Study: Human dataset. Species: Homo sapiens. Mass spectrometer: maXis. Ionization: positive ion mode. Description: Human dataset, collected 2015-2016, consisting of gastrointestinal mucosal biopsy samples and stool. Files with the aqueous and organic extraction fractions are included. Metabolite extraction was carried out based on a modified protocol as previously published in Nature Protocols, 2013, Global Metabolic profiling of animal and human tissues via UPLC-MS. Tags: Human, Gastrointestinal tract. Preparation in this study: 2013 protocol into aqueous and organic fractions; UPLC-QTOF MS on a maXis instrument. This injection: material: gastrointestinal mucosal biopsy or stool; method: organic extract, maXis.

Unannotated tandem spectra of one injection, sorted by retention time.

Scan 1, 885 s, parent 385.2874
strong (>30%): 385.287
medium (5-30%): 107.969 134.989 176.149 218.917 232.206 249.070 301.152 319.003 343.230 383.241 383.303

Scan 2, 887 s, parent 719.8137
strong (>30%): 719.815
medium (5-30%): 157.119 175.126 205.035 206.137 215.159 233.835 369.801 371.238 380.292 391.248 413.049 416.778 429.275 487.822 523.657 525.339 594.407 631.070 660.247 714.884 717.977

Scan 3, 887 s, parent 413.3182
strong (>30%): 413.322
medium (5-30%): 148.011 161.018 162.898 175.954 178.062 181.115 184.976 188.985 189.018 205.127 230.091 247.085 277.022 280.915 285.153 286.048 307.189 326.994 343.127 343.219 345.176 345.239 355.326 386.229 395.285 411.336 411.368

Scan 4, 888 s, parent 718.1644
strong (>30%): 101.098 117.092 131.082 157.121 177.115 215.175 226.947 235.165 243.944 293.208 313.204 345.240 421.926 469.311 473.983 506.704 517.821 703.205 705.465 712.619 714.820 715.076 715.579

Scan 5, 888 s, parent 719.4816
strong (>30%): 719.480
medium (5-30%): 145.120 157.100 157.119 158.964 173.112 206.137 226.945 227.953 235.157 243.942 319.164 385.932 408.334 408.917 433.678 454.656 459.306 533.357 583.040 622.867 633.422 644.742 655.739 684.474

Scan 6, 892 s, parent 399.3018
strong (>30%): 399.302
medium (5-30%): 117.959 167.997 188.004 199.092 206.055 214.044 228.946 233.096 245.109 263.043 277.132 311.288 326.185 337.211 342.210 353.958 364.288 378.230 396.941 397.251 397.291 397.344

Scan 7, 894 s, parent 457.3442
strong (>30%): 457.345
medium (5-30%): 123.943 132.986 163.987 212.042 212.243 236.993 255.054 271.164 286.833 308.125 455.298

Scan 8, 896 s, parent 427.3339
strong (>30%): 158.960 226.948 427.336
medium (5-30%): 107.963 174.016 176.036 181.024 190.903 199.992 225.936 236.965 260.971 261.101 272.033 313.103 344.220 345.199 357.129 425.309 425.347

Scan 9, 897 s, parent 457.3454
strong (>30%): 457.342
medium (5-30%): 132.994 135.098 151.019 188.029 219.008 222.972 252.120 287.083 287.160 301.016 370.154 374.971 455.183 455.331

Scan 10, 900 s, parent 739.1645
strong (>30%): 739.165
medium (5-30%): 107.965 118.098 129.087 157.120 162.013 207.142 226.953 247.020 255.163 293.195 299.127 346.295 362.998 371.234 380.254 405.244 429.283 472.906 505.855 512.997 595.403 632.422 683.711 692.502 702.098 721.232 735.472

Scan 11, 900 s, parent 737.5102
strong (>30%): 115.074 157.122 173.152 175.134 205.039 206.137 215.159 226.947 233.179 243.151 261.165 343.209 366.022 400.758 429.277 458.301 467.318 532.356 551.602 590.160 594.520 603.401 603.898 612.408 613.329 626.380 719.672 733.397

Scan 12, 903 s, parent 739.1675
strong (>30%): 739.168
medium (5-30%): 99.085 117.093 177.119 206.135 215.156 216.925 218.922 226.948 235.146 242.896 264.181 362.225 364.057 369.282 377.898 413.236 421.923 429.276 468.666 473.984 487.320 517.814 603.394 617.912 669.475 704.426 732.387

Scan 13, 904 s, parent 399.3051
strong (>30%): 399.305
medium (5-30%): 111.114 124.087 125.992 129.989 134.994 148.084 162.992 177.015 184.893 230.095 273.135 355.199 397.279 397.331

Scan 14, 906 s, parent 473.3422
strong (>30%): 471.360 473.338
medium (5-30%): 172.012 175.071 193.021 200.863 226.164 275.046 312.097 397.256 406.965 460.272 470.380

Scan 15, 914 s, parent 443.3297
strong (>30%): 443.330
medium (5-30%): 140.972 153.083 170.026 213.123 236.237 243.940 377.957 408.298 409.304 440.311 441.308

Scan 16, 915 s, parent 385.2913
strong (>30%): 385.290
medium (5-30%): 134.999 150.931 170.998 181.945 198.134 248.045 249.939 252.111 318.995 320.236 383.309 383.374

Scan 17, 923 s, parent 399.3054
strong (>30%): 399.305
medium (5-30%): 127.973 156.957 175.040 175.955 184.888 205.085 244.034 261.069 287.155 330.182 330.978 374.949 397.306 397.341

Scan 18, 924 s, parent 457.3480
strong (>30%): 457.348
medium (5-30%): 181.028 181.980 184.897 190.964 198.028 205.114 222.052 224.009 238.027 239.011 252.967 254.059 257.065 320.114 320.885 322.978 337.172 338.094 366.405 367.770 390.951 415.324 418.156 439.285 455.334

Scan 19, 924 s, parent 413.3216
strong (>30%): 345.233 413.322
medium (5-30%): 106.965 129.072 140.973 158.963 170.032 194.068 195.089 211.027 218.917 224.969 250.918 343.215 346.239 348.682 411.346

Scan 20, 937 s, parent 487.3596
strong (>30%): 487.360
medium (5-30%): 135.006 137.028 158.963 162.996 217.078 241.269 249.936 252.976 254.053 254.913 255.018 272.154 295.105 318.793 328.146 353.100 378.965 422.956 485.276 485.354

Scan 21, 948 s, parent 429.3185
strong (>30%): 158.965 427.337 429.319
medium (5-30%): 132.988 135.002 184.892 195.096 219.133 219.181 226.953 235.093 245.193 249.113 255.136 290.966 294.006 294.931 295.089 343.212 345.191 345.245 359.216 370.069 412.332 426.308 427.192 427.792
weak (<5%): 191.030

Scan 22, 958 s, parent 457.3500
strong (>30%): 457.351
medium (5-30%): 135.000 170.032 175.049 177.173 184.898 219.042 222.989 235.133 252.992 254.054 256.012 288.900 316.001 319.047 320.011 325.094 328.988 329.150 335.171 343.224 366.404 387.174 392.234 393.204 401.228 455.193 455.347

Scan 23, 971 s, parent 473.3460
strong (>30%): 471.364 473.346
medium (5-30%): 132.964 135.001 174.029 177.014 181.949 184.887 205.084 222.981 231.096 268.856 283.132 305.112 334.964 368.094 404.213 430.280 470.871 471.286

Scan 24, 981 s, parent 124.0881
strong (>30%): 124.087
medium (5-30%): 107.059 109.073 110.087
weak (<5%): 97.072 106.062 108.066 120.085 121.086 122.096

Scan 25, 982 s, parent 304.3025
strong (>30%): 212.239 304.304
medium (5-30%): 91.055 112.119 120.083 124.085 132.085 149.105 150.106 157.103 159.083 162.061 166.127 166.929 166.962 167.086 184.115 186.078 193.143 196.119 217.169 219.191 221.028 230.196 244.118 248.056 262.142 302.294

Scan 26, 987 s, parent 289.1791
strong (>30%): 124.088 148.088 165.113 166.098
medium (5-30%): 95.059 107.061 125.074 125.089 136.087 149.069 149.092 150.095 167.102 174.105 188.108 189.112 190.098 191.104 191.134 193.925 207.126 208.126 213.083 227.221 230.136 230.164 231.134 276.133

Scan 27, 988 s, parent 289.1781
strong (>30%): 124.087 148.087 165.114 166.097
medium (5-30%): 96.080 107.059 121.074 125.072 126.040 126.076 167.100 172.087 172.110 175.922 177.129 184.888 189.112 190.104 191.100 195.925 205.149 207.124 220.880 227.136 230.139 231.125 248.157 270.159

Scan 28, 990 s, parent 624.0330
strong (>30%): 622.029
medium (5-30%): 477.988 540.004
weak (<5%): 289.946 290.924 331.954 351.958 393.972 413.975 415.972 455.987 457.987 475.993 558.014 624.034

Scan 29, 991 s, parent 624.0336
strong (>30%): 622.031
medium (5-30%): 477.990 540.007
weak (<5%): 331.955 351.960 393.973 395.967 413.977 415.975 455.988 475.995 541.010 558.019 624.033

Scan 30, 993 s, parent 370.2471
strong (>30%): 124.087
medium (5-30%): 95.086 100.961 125.089 129.997 148.086 149.083 165.111 189.113 247.165 309.000
weak (<5%): 145.940 161.142 166.951 168.002 175.157 176.895 187.146 190.119 220.893 224.031 224.869 248.910 256.126 258.860 264.896 293.846 368.425

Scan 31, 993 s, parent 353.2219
strong (>30%): 148.088 230.140
medium (5-30%): 124.088 149.091 190.097 213.116 231.142 254.143 271.166
weak (<5%): 107.101 121.083 155.001 157.879 189.113 190.125 191.020 194.943 198.082 210.082 218.910 230.865 235.851 236.151 255.135 256.891 270.059 272.178 290.034

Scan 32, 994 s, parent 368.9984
strong (>30%): 124.087
medium (5-30%): 125.090 148.086 189.113 297.995
weak (<5%): 99.027 107.059 115.030 165.111 180.994 190.112 206.142 211.877 227.860 236.857 242.000 247.906 254.139 254.935 256.872 269.084 269.927 274.862 295.814 298.865 313.895 336.944 337.014

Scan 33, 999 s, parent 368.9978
strong (>30%): 124.087
medium (5-30%): 123.092 137.054 140.920 157.991 160.894 188.899 192.928 210.925 213.066 225.167 229.920 231.125 239.819 244.978 247.930 261.315 271.929 274.879 279.988 287.993 288.899 288.983 297.991 300.894 301.340 306.994 338.348

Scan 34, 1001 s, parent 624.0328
strong (>30%): 622.030
medium (5-30%): 540.006
weak (<5%): 289.944 331.952 351.962 393.970 413.975 415.973 455.986 475.993 477.989 541.009 558.017 624.032

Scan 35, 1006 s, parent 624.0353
strong (>30%): 622.031
medium (5-30%): 540.007
weak (<5%): 331.955 351.961 393.972 413.977 415.973 455.988 475.995 477.990 541.010 558.017 624.035

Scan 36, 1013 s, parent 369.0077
strong (>30%): 191.964 229.922 247.933 269.934 270.975 271.940 287.946 288.987 297.992 310.931 331.951 339.225 351.958 353.956 355.952

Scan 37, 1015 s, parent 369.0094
strong (>30%): 100.971 106.969 120.978 229.922 243.939 245.937 247.935 257.149 271.933 275.149 287.991 297.986 298.989 309.954 311.944 313.945 328.004 331.949 353.959 355.956
